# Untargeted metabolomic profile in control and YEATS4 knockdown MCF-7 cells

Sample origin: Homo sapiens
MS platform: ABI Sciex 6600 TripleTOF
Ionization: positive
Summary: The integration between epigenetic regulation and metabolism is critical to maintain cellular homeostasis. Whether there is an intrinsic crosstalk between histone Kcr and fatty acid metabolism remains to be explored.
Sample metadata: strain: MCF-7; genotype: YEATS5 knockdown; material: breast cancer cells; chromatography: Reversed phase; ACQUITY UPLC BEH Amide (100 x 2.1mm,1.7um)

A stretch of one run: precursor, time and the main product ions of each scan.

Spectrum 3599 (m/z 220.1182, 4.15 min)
89.0379 <1.000>
157.0816 <0.761>
130.0657 <0.636>
86.1013 <0.322>
185.0796 <0.322>
87.1031 <0.241>
174.1046 <0.241>
60.0445 <0.161>
72.0807 <0.161>
98.9816 <0.161>
140.0563 <0.161>
145.0785 <0.161>
177.1441 <0.161>
42.0350 <0.080>
43.0313 <0.080>
44.0532 <0.080>
56.9672 <0.080>
61.0440 <0.080>
71.0535 <0.080>
73.0804 <0.080>
96.0493 <0.080>
98.0234 <0.080>
116.0664 <0.080>
132.0640 <0.080>
136.1144 <0.080>
156.0792 <0.080>
159.0996 <0.080>
167.0694 <0.080>
170.0507 <0.080>
175.0423 <0.080>
203.0932 <0.080>
151.1293 <0.069>
152.0429 <0.069>
152.1919 <0.069>
153.0253 <0.069>
155.0521 <0.069>

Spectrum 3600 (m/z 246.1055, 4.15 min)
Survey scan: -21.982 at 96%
85.0314 <1.000>
67.9871 <0.600>
60.0805 <0.400>
103.0080 <0.400>
148.0200 <0.400>
190.0239 <0.400>
69.0690 <0.200>
70.0689 <0.200>
81.0451 <0.200>
86.1026 <0.200>
95.0533 <0.200>
98.9788 <0.200>
103.1350 <0.200>
103.9702 <0.200>
124.0465 <0.200>
126.9923 <0.200>
130.0545 <0.200>
136.0423 <0.200>
142.0358 <0.200>
146.9193 <0.200>
155.9967 <0.200>
157.0781 <0.200>
158.1120 <0.200>
167.2165 <0.200>
174.9494 <0.200>
177.0450 <0.200>
186.9023 <0.200>
187.0291 <0.200>
193.1147 <0.200>
212.0769 <0.200>
42.0378 <0.171>
44.0486 <0.171>
47.9441 <0.171>
50.9038 <0.171>
52.9576 <0.171>
169.1064 <0.171>

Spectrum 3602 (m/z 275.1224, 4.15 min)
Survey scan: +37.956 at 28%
98.9788 <1.000>
214.9560 <0.600>
217.1166 <0.600>
102.9724 <0.400>
128.0445 <0.400>
155.0311 <0.400>
157.0165 <0.400>
169.0972 <0.400>
215.1064 <0.400>
81.0387 <0.200>
86.0648 <0.200>
101.0590 <0.200>
112.0606 <0.200>
114.0525 <0.200>
125.0314 <0.200>
171.0547 <0.200>
194.0553 <0.200>
234.0592 <0.200>
253.1811 <0.200>
180.0590 <0.171>
181.8606 <0.171>
182.0028 <0.171>
183.9456 <0.171>
184.9496 <0.171>
186.0157 <0.171>
188.1629 <0.171>
188.7822 <0.171>
189.8535 <0.171>
190.0956 <0.171>
195.0452 <0.171>
197.0858 <0.171>
198.1230 <0.171>
200.8423 <0.171>
219.0571 <0.171>
220.8851 <0.171>
224.8841 <0.171>

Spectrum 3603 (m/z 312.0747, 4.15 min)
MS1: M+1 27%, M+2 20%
170.0544 <1.000>
198.9825 <0.311>
98.9788 <0.125>
188.0723 <0.125>
56.9683 <0.083>
84.9615 <0.083>
140.0430 <0.083>
182.9863 <0.083>
252.0620 <0.083>
82.9808 <0.042>
84.0855 <0.042>
86.0948 <0.042>
112.0159 <0.042>
122.0293 <0.042>
124.0480 <0.042>
140.1512 <0.042>
152.0498 <0.042>
153.0079 <0.042>
164.0369 <0.042>
180.9710 <0.042>
192.0830 <0.042>
198.0083 <0.042>
199.2522 <0.042>
217.1001 <0.042>
230.0921 <0.042>
250.0913 <0.042>
253.0470 <0.042>
271.0626 <0.042>
275.1292 <0.042>
282.0560 <0.042>
216.9986 <0.036>
218.2218 <0.036>
219.7920 <0.036>
220.2485 <0.036>
220.8246 <0.036>
220.9603 <0.036>

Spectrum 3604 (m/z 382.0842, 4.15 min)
86.1013 <1.000>
132.1028 <0.583>
250.0357 <0.583>
170.0617 <0.233>
341.1256 <0.233>
98.9732 <0.117>
99.0991 <0.117>
165.1295 <0.117>
181.1601 <0.117>
182.0862 <0.117>
184.0410 <0.117>
185.9256 <0.117>
188.0492 <0.117>
190.0123 <0.117>
198.9706 <0.117>
208.0156 <0.117>
212.0667 <0.117>
226.9627 <0.117>
233.0305 <0.117>
240.0006 <0.117>
250.9989 <0.117>
252.0442 <0.117>
253.0559 <0.117>
278.0578 <0.117>
280.9713 <0.117>
312.0575 <0.117>
365.1711 <0.117>
244.8231 <0.100>
245.8842 <0.100>
246.0340 <0.100>
247.0668 <0.100>
259.7461 <0.100>
261.9842 <0.100>
266.0007 <0.100>
266.2116 <0.100>
268.1343 <0.100>

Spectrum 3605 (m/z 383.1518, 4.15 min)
323.1347 <1.000>
301.1540 <0.600>
383.1496 <0.600>
270.0616 <0.400>
67.0575 <0.200>
136.0669 <0.200>
172.0523 <0.200>
198.9388 <0.200>
206.7547 <0.200>
250.0357 <0.200>
251.0256 <0.200>
252.0643 <0.200>
256.9676 <0.200>
281.9568 <0.200>
288.0662 <0.200>
292.9864 <0.200>
319.1656 <0.200>
321.0413 <0.200>
322.7508 <0.200>
342.0711 <0.200>
354.1189 <0.200>
365.2356 <0.200>
261.0705 <0.171>
262.1525 <0.171>
262.9769 <0.171>
264.9222 <0.171>
266.0832 <0.171>
271.7664 <0.171>
274.0347 <0.171>
279.9640 <0.171>
281.1079 <0.171>
286.2134 <0.171>
291.7080 <0.171>
293.9879 <0.171>
296.0808 <0.171>
298.0210 <0.171>

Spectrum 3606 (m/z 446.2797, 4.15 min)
89.0618 <1.000>
103.0437 <1.000>
328.0594 <1.000>
133.0899 <0.750>
177.1179 <0.750>
312.9320 <0.500>
46.9788 <0.250>
86.0596 <0.250>
99.0613 <0.250>
100.0977 <0.250>
110.9313 <0.250>
147.0709 <0.250>
148.0799 <0.250>
155.0293 <0.250>
163.0951 <0.250>
169.1046 <0.250>
180.9615 <0.250>
187.8757 <0.250>
207.1348 <0.250>
214.9704 <0.250>
271.0533 <0.250>
323.1473 <0.250>
342.0087 <0.250>
361.1058 <0.250>
386.1623 <0.250>
405.0796 <0.250>
414.3074 <0.250>
429.3770 <0.250>
289.3485 <0.214>
290.1906 <0.214>
291.9961 <0.214>
293.9976 <0.214>
298.3025 <0.214>
310.1662 <0.214>
311.0925 <0.214>
329.1345 <0.214>

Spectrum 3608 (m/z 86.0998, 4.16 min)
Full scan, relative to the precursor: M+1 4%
44.0504 <1.000>
41.0405 <0.968>
43.0562 <0.667>
86.1013 <0.267>
42.0377 <0.133>
52.9300 <0.133>
56.0523 <0.133>
69.0702 <0.133>
70.0665 <0.133>
45.9947 <0.114>
47.0405 <0.114>
54.8998 <0.114>
57.0584 <0.114>
65.9538 <0.114>
68.0485 <0.114>
70.9587 <0.114>
74.9946 <0.114>
81.0210 <0.114>
83.9759 <0.114>

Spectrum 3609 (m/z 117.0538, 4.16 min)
102.0276 <1.000>
89.0193 <0.466>
46.9981 <0.265>
54.0358 <0.255>
43.0322 <0.207>
54.9852 <0.124>
73.9951 <0.124>
44.9815 <0.083>
42.0350 <0.041>
44.0122 <0.041>
58.0628 <0.041>
60.0042 <0.041>
60.9573 <0.041>
62.0041 <0.041>
67.0574 <0.041>
69.0492 <0.041>
71.0712 <0.041>
85.0016 <0.041>
41.0414 <0.036>
49.0028 <0.036>
50.0203 <0.036>
51.0493 <0.036>
55.8935 <0.036>
56.9004 <0.036>
57.0181 <0.036>
58.9626 <0.036>
67.9222 <0.036>
68.0323 <0.036>
72.0461 <0.036>
72.9999 <0.036>
75.9383 <0.036>
78.8985 <0.036>
80.9894 <0.036>
87.0244 <0.036>
90.0499 <0.036>
92.9698 <0.036>

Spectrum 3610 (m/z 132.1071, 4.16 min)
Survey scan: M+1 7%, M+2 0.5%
44.0504 <1.000>
43.0553 <0.621>
86.0987 <0.322>
41.0396 <0.322>

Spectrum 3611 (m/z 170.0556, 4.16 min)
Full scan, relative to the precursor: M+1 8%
86.1000 <1.000>
56.9672 <0.560>
83.0615 <0.336>
93.0579 <0.336>
115.0557 <0.336>
44.0504 <0.224>
69.0725 <0.224>
70.0701 <0.224>
124.0903 <0.224>
40.9550 <0.112>
43.0543 <0.112>
55.0561 <0.112>
59.0598 <0.112>
66.0314 <0.112>
68.0531 <0.112>
83.9553 <0.112>
84.9576 <0.112>
96.0465 <0.112>
111.0941 <0.112>
112.9728 <0.112>
128.0811 <0.112>
142.0609 <0.112>
152.0480 <0.112>
45.0154 <0.096>
55.9839 <0.096>
118.0781 <0.096>
120.0841 <0.096>
121.1166 <0.096>
122.0308 <0.096>
122.8519 <0.096>
124.9449 <0.096>
126.0249 <0.096>
126.1306 <0.096>
128.9557 <0.096>
135.0834 <0.096>
136.9223 <0.096>

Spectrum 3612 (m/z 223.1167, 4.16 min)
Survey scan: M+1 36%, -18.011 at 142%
136.0799 <1.000>
123.0483 <0.839>
98.9774 <0.677>
119.0529 <0.674>
91.0556 <0.565>
165.0608 <0.305>
95.0519 <0.277>
59.0641 <0.222>
147.0504 <0.205>
99.9810 <0.204>
60.0826 <0.156>
149.0219 <0.156>
84.0481 <0.094>
103.0551 <0.094>
107.0536 <0.094>
177.1104 <0.094>
42.0350 <0.062>
56.9640 <0.062>
70.0665 <0.062>
77.0421 <0.062>
83.0000 <0.062>
121.0686 <0.062>
143.1249 <0.062>
160.0795 <0.062>
54.9884 <0.031>
65.0405 <0.031>
71.9578 <0.031>
80.0272 <0.031>
85.0483 <0.031>
86.0987 <0.031>
88.0474 <0.031>
100.9925 <0.031>
109.0696 <0.031>
111.0053 <0.031>
116.9918 <0.031>
118.0751 <0.031>

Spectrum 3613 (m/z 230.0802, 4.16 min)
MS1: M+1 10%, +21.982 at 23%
98.9774 <1.000>
56.9661 <0.149>
153.0269 <0.080>
70.0665 <0.045>
71.0712 <0.045>
108.0169 <0.045>
54.9852 <0.034>
71.9518 <0.034>
124.0511 <0.034>
136.0832 <0.034>
140.0463 <0.034>

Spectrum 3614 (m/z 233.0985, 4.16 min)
85.0301 <1.000>
86.0348 <0.468>
98.9774 <0.290>
142.0927 <0.138>
153.0287 <0.092>
155.0590 <0.092>
156.0686 <0.092>
44.0299 <0.046>
56.9640 <0.046>
59.0608 <0.046>
60.0881 <0.046>
61.0846 <0.046>
70.0336 <0.046>
71.0523 <0.046>
72.0568 <0.046>
82.0680 <0.046>
84.0545 <0.046>
86.9602 <0.046>
100.0190 <0.046>
101.9594 <0.046>
112.9609 <0.046>
116.0028 <0.046>
116.9827 <0.046>
124.0386 <0.046>
137.0012 <0.046>
140.0396 <0.046>
144.1051 <0.046>
145.1157 <0.046>
174.0860 <0.046>
190.1304 <0.046>
192.0849 <0.046>
196.1497 <0.046>
148.0371 <0.040>
150.1908 <0.040>
152.0480 <0.040>
154.1032 <0.040>

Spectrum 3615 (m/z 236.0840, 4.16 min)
154.0718 <1.000>
81.0298 <0.500>
85.0327 <0.500>
86.0987 <0.500>
124.0637 <0.500>
136.0324 <0.500>
56.9682 <0.250>
84.0455 <0.250>
96.0355 <0.250>
98.9760 <0.250>
110.0641 <0.250>
122.0339 <0.250>
148.0918 <0.250>
149.0957 <0.250>
159.0782 <0.250>
170.0488 <0.250>
177.1403 <0.250>
194.9293 <0.250>
201.0873 <0.250>
219.0903 <0.250>
147.0248 <0.214>
150.0599 <0.214>
153.8643 <0.214>
154.9225 <0.214>
156.8791 <0.214>
157.9564 <0.214>
160.1186 <0.214>
162.1166 <0.214>
163.0753 <0.214>
167.0511 <0.214>
172.8237 <0.214>
173.0769 <0.214>
180.1023 <0.214>
193.8595 <0.214>
194.0552 <0.214>
196.0080 <0.214>

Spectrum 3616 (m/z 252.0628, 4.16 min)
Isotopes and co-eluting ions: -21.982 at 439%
56.9650 <1.000>
170.0525 <0.592>
124.0449 <0.588>
140.0430 <0.209>
108.0169 <0.207>
152.0445 <0.187>
142.0575 <0.177>
99.0599 <0.142>
84.9588 <0.106>
101.0646 <0.106>
122.0386 <0.106>
128.9924 <0.106>
190.0665 <0.106>
72.9591 <0.071>
83.9798 <0.071>
96.9964 <0.071>
111.0186 <0.071>
138.0973 <0.071>
155.1150 <0.071>
166.1333 <0.071>
188.0645 <0.071>
189.0835 <0.071>
195.1570 <0.071>
196.0690 <0.071>
110.0788 <0.035>
113.9924 <0.035>
121.0949 <0.035>
123.0280 <0.035>
125.0376 <0.035>
126.0407 <0.035>
137.0719 <0.035>
138.9657 <0.035>
147.0504 <0.035>
151.8869 <0.035>
153.0721 <0.035>
154.0212 <0.035>

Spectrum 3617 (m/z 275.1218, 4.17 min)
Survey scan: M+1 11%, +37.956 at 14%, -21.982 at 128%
98.9760 <1.000>
275.1198 <0.989>
56.9640 <0.444>
157.0234 <0.444>
217.1082 <0.444>
81.0450 <0.296>
102.9723 <0.296>
155.0275 <0.296>
169.0917 <0.296>
170.0452 <0.296>
188.0645 <0.296>
214.9682 <0.296>
252.1847 <0.296>
86.0922 <0.148>
87.0979 <0.148>
99.9543 <0.148>
111.0852 <0.148>
124.0590 <0.148>
127.0113 <0.148>
128.9733 <0.148>
132.0058 <0.148>
140.0413 <0.148>
147.0368 <0.148>
174.0415 <0.148>
174.8972 <0.148>
180.0401 <0.148>
181.2206 <0.148>
186.0233 <0.148>
192.0401 <0.148>
208.1472 <0.148>
238.1968 <0.148>
256.9765 <0.148>
272.7379 <0.148>
194.0904 <0.127>
195.0235 <0.127>
197.0897 <0.127>

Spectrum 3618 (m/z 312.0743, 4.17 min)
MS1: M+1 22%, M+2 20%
170.0562 <1.000>
198.9883 <0.321>
98.9788 <0.257>
140.0413 <0.257>
124.0449 <0.193>
188.0684 <0.193>
72.9627 <0.128>
182.9900 <0.128>
189.0603 <0.128>
56.9640 <0.064>
81.9980 <0.064>
84.0829 <0.064>
101.9992 <0.064>
122.0293 <0.064>
149.0013 <0.064>
152.0393 <0.064>
153.0130 <0.064>
166.0626 <0.064>
176.8075 <0.064>
181.0825 <0.064>
195.1275 <0.064>
198.0814 <0.064>
203.0170 <0.064>
204.1078 <0.064>
212.0686 <0.064>
213.0255 <0.064>
216.9985 <0.064>
222.0332 <0.064>
230.0430 <0.064>
237.0248 <0.064>
251.0633 <0.064>
252.0620 <0.064>
260.1108 <0.064>
275.1011 <0.064>
278.1116 <0.064>
294.0529 <0.064>

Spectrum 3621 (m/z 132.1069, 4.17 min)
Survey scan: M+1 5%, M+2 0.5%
44.0523 <1.000>
43.0562 <0.804>
86.0987 <0.463>
41.0396 <0.355>
69.0714 <0.031>

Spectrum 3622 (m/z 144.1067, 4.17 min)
84.0829 <1.000>
86.1000 <0.815>
144.1051 <0.602>
102.9709 <0.423>
44.0495 <0.313>
58.9799 <0.235>
74.0616 <0.235>
85.0884 <0.235>
102.0602 <0.235>
41.0396 <0.156>
55.0561 <0.156>
70.0677 <0.156>
75.9457 <0.156>
98.0637 <0.156>
115.0617 <0.156>
42.0268 <0.078>
43.0534 <0.078>
57.0584 <0.078>
60.9573 <0.078>
77.0433 <0.078>
89.0352 <0.078>
91.0556 <0.078>
99.0487 <0.078>
116.1088 <0.078>
45.0664 <0.067>
49.9160 <0.067>
61.9488 <0.067>
64.0323 <0.067>
69.0714 <0.067>
72.0544 <0.067>
73.0287 <0.067>
75.0226 <0.067>
78.0172 <0.067>
105.1370 <0.067>
109.0315 <0.067>
113.0281 <0.067>

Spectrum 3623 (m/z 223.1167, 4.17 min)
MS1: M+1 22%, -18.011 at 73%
136.0783 <1.000>
123.0483 <0.794>
119.0514 <0.662>
91.0583 <0.551>
98.9774 <0.488>
95.0533 <0.294>
165.0626 <0.167>
99.9796 <0.144>
59.0630 <0.121>
147.0504 <0.096>
42.0341 <0.072>
107.0565 <0.072>
112.0546 <0.072>
77.0384 <0.048>
82.9987 <0.048>
84.0494 <0.048>
102.0560 <0.048>
103.0536 <0.048>
111.0067 <0.048>
118.0675 <0.048>
121.0655 <0.048>
134.0319 <0.048>
141.0443 <0.048>
149.0356 <0.048>
177.1047 <0.048>

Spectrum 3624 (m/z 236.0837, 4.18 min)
86.0974 <1.000>
154.0771 <0.800>
68.9896 <0.400>
98.9788 <0.400>
108.0622 <0.400>
109.0520 <0.400>
110.0818 <0.400>
119.0545 <0.400>
123.0451 <0.400>
124.0637 <0.400>
136.0832 <0.400>
147.0487 <0.400>
49.0421 <0.200>
59.0500 <0.200>
70.0548 <0.200>
81.0298 <0.200>
82.0158 <0.200>
85.0094 <0.200>
91.0542 <0.200>
94.8780 <0.200>
95.0451 <0.200>
99.9782 <0.200>
113.0834 <0.200>
130.0801 <0.200>
165.0536 <0.200>
177.1085 <0.200>
207.1408 <0.200>
218.1594 <0.200>
231.8006 <0.200>
236.0824 <0.200>
165.7929 <0.171>
166.2130 <0.171>
166.9022 <0.171>
167.8349 <0.171>
169.0003 <0.171>
172.0762 <0.171>

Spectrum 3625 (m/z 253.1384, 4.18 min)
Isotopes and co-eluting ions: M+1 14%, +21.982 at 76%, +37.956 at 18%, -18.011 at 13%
98.9774 <1.000>
56.9693 <0.667>
70.0677 <0.667>
124.0652 <0.667>
128.9877 <0.667>
142.0810 <0.667>
170.0506 <0.667>
171.0601 <0.667>
236.2120 <0.667>
45.0315 <0.333>
67.9998 <0.333>
69.0340 <0.333>
72.9627 <0.333>
83.9798 <0.333>
84.9653 <0.333>
86.0987 <0.333>
89.0644 <0.333>
101.9964 <0.333>
105.0967 <0.333>
109.9904 <0.333>
110.1024 <0.333>
119.0759 <0.333>
123.0077 <0.333>
125.0518 <0.333>
126.0233 <0.333>
140.0446 <0.333>
141.0393 <0.333>
145.0547 <0.333>
154.0474 <0.333>
156.1196 <0.333>
163.9541 <0.333>
180.1117 <0.333>
190.0878 <0.333>
191.0714 <0.333>
205.0264 <0.333>
207.1367 <0.333>

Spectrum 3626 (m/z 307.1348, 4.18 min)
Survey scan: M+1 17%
122.0727 <1.000>
164.0837 <0.615>
144.0494 <0.313>
175.0460 <0.168>
174.0415 <0.132>
81.0450 <0.091>
225.0210 <0.073>
56.9682 <0.036>
86.0948 <0.036>
88.0368 <0.036>
99.0249 <0.036>
120.0856 <0.036>
158.0907 <0.036>
204.0416 <0.036>
214.9538 <0.036>
243.0254 <0.036>

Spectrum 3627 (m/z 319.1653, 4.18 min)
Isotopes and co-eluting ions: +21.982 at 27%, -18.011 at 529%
122.0774 <1.000>
98.9788 <0.500>
112.9236 <0.500>
154.0736 <0.500>
158.0872 <0.500>
214.9600 <0.500>
86.0857 <0.250>
97.0421 <0.250>
120.0841 <0.250>
130.0657 <0.250>
144.0612 <0.250>
164.0729 <0.250>
170.0452 <0.250>
171.0509 <0.250>
176.0664 <0.250>
186.0080 <0.250>
188.0799 <0.250>
198.9725 <0.250>
204.9942 <0.250>
210.1023 <0.250>
225.0126 <0.250>
258.9787 <0.250>
260.9592 <0.250>
273.1257 <0.250>
275.1198 <0.250>
278.0132 <0.250>
301.1612 <0.250>
216.9012 <0.214>
217.0565 <0.214>
219.1881 <0.214>
220.1504 <0.214>
221.0208 <0.214>
221.9411 <0.214>
222.8905 <0.214>
224.7386 <0.214>
225.1560 <0.214>

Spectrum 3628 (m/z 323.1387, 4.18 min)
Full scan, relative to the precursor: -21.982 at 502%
240.9943 <1.000>
98.9774 <0.598>
259.0036 <0.140>
120.0887 <0.093>
204.0356 <0.093>
210.9098 <0.093>
282.0323 <0.093>
59.0641 <0.047>
67.9859 <0.047>
100.0344 <0.047>
130.0705 <0.047>
132.1059 <0.047>
162.9658 <0.047>
170.0653 <0.047>
175.9899 <0.047>
177.9136 <0.047>
178.0261 <0.047>
186.0022 <0.047>
190.9704 <0.047>
192.0323 <0.047>
205.0486 <0.047>
210.0392 <0.047>
214.9579 <0.047>
243.0429 <0.047>
249.7890 <0.047>
282.3132 <0.047>
305.7662 <0.047>
306.2014 <0.047>
319.1554 <0.047>
223.9871 <0.040>
224.9768 <0.040>
226.0954 <0.040>
229.8490 <0.040>
229.9833 <0.040>
230.2114 <0.040>
231.1698 <0.040>

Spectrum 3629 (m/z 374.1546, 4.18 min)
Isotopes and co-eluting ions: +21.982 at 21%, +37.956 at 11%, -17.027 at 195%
243.0538 <1.000>
98.9760 <0.225>
156.0142 <0.150>
226.1123 <0.150>
240.9878 <0.150>
270.9214 <0.150>
86.0987 <0.075>
104.9930 <0.075>
125.9934 <0.075>
130.0849 <0.075>
141.8801 <0.075>
182.9786 <0.075>
184.9075 <0.075>
188.0799 <0.075>
189.0101 <0.075>
197.0384 <0.075>
209.0546 <0.075>
210.0331 <0.075>
213.0398 <0.075>
214.9579 <0.075>
215.7581 <0.075>
225.1117 <0.075>
270.0731 <0.075>
271.0324 <0.075>
272.9724 <0.075>
289.0592 <0.075>
302.0374 <0.075>
314.0516 <0.075>
323.2079 <0.075>
329.1394 <0.075>
331.8143 <0.075>
357.1241 <0.075>
357.7538 <0.075>
67.0149 <0.064>
68.0555 <0.064>
78.0929 <0.064>

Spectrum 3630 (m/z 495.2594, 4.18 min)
495.2641 <1.000>
120.0825 <0.313>
305.1743 <0.250>
391.1103 <0.150>
158.0907 <0.100>
175.1241 <0.100>
190.1033 <0.100>
226.1102 <0.100>
251.1302 <0.100>
304.0950 <0.100>
329.1012 <0.100>
346.1430 <0.100>
435.1241 <0.100>
477.2534 <0.100>
70.0630 <0.050>
112.0903 <0.050>
122.0370 <0.050>
132.1092 <0.050>
189.9580 <0.050>
205.0767 <0.050>
262.1638 <0.050>
286.0516 <0.050>
286.9437 <0.050>
296.9591 <0.050>
312.0773 <0.050>
322.0795 <0.050>
330.0988 <0.050>
374.9984 <0.050>
377.1432 <0.050>
417.1010 <0.050>
433.1329 <0.050>
435.0098 <0.050>
437.0846 <0.050>
493.7078 <0.050>
325.2855 <0.043>
327.3266 <0.043>

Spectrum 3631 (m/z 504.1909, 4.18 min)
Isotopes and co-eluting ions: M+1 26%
504.1863 <1.000>
495.2673 <0.232>
362.0383 <0.113>
433.1095 <0.075>
444.0343 <0.075>
43.0304 <0.038>
59.0500 <0.038>
84.9835 <0.038>
86.0948 <0.038>
132.1108 <0.038>
133.0801 <0.038>
177.1478 <0.038>
242.1126 <0.038>
292.8996 <0.038>
304.9190 <0.038>
339.0909 <0.038>
352.1724 <0.038>
356.0361 <0.038>
357.1454 <0.038>
366.0981 <0.038>
373.0577 <0.038>
380.0226 <0.038>
382.0719 <0.038>
383.9477 <0.038>
386.0931 <0.038>
391.0825 <0.038>
401.7712 <0.038>
413.1123 <0.038>
432.1361 <0.038>
447.1046 <0.038>
487.9074 <0.038>
332.6699 <0.032>
337.0805 <0.032>
340.2487 <0.032>
342.7679 <0.032>
343.3770 <0.032>

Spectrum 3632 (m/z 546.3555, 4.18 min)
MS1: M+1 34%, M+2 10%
129.1058 <1.000>
504.1989 <0.750>
260.2151 <0.500>
433.2499 <0.500>
486.0497 <0.500>
486.1613 <0.500>
505.1966 <0.500>
92.0291 <0.250>
118.0904 <0.250>
179.0646 <0.250>
203.1392 <0.250>
242.1870 <0.250>
259.1529 <0.250>
287.1580 <0.250>
328.0465 <0.250>
356.2164 <0.250>
364.1673 <0.250>
373.2939 <0.250>
444.0461 <0.250>
444.9735 <0.250>
461.5155 <0.250>
487.0231 <0.250>
493.8234 <0.250>
505.0545 <0.250>
528.1636 <0.250>
528.3445 <0.250>
412.1189 <0.214>
412.2359 <0.214>
413.1295 <0.214>
414.1270 <0.214>
414.9110 <0.214>
415.0656 <0.214>
415.2632 <0.214>
417.7929 <0.214>
417.9768 <0.214>
421.2789 <0.214>
